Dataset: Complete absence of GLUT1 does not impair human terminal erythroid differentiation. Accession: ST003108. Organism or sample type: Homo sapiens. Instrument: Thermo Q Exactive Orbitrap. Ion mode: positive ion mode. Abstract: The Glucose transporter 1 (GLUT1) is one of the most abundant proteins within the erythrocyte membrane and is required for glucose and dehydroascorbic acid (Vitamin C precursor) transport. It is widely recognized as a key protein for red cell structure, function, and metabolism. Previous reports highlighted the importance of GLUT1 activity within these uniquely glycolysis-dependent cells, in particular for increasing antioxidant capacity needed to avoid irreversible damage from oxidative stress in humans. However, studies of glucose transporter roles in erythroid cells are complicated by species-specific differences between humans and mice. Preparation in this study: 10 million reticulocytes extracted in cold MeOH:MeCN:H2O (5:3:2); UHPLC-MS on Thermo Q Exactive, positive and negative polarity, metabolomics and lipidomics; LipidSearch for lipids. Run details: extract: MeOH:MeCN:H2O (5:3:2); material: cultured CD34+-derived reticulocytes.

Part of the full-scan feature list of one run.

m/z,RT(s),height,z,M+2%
116.972,239,9.9e5,-,-
288.891,239,7.3e5,-,-
125.964,239,7.1e5,-,-
69.994,239,6.8e5,-,-
167.998,239,6.5e5,-,-
92.504,239,5.9e5,-,-
69.496,239,5.5e5,-,-
155.987,239,4.0e5,-,-
78.501,239,3.7e5,-,-
87.510,239,3.6e5,-,-
153.993,239,3.5e5,-,-
110.020,239,1.2e8,-,-
110.522,239,9.3e6,-,-
109.023,239,7.4e6,-,-
180.990,239,1.7e6,1,-
110.519,239,1.6e6,-,-
195.993,239,6.3e5,-,-
119.014,239,3.3e5,-,-
90.510,239,3.0e5,-,-
140.082,240,5.4e5,-,-
82.997,241,1.0e6,-,-
122.964,241,6.7e5,-,-
126.972,242,2.0e6,-,-
89.009,242,1.6e6,-,-
112.967,242,1.1e6,-,-
154.967,242,8.2e5,-,-
140.962,242,6.3e5,-,-
138.480,242,3.5e5,-,-
152.477,242,3.0e5,2,-
125.964,242,8.2e5,-,-
77.002,242,5.4e5,-,-
121.966,242,2.8e5,-,-
87.005,242,2.3e6,-,-
82.997,243,7.7e5,-,-
79.000,243,5.5e5,-,-
98.014,243,4.6e5,-,-
91.009,243,4.5e5,-,-
137.964,243,2.9e5,-,-
69.994,243,4.2e5,-,-
193.930,244,4.3e5,-,-
140.082,245,3.8e5,-,-
69.995,246,3.2e5,-,-
186.956,248,5.0e5,-,-
158.961,252,2.1e6,-,-
130.966,252,8.1e5,1,-
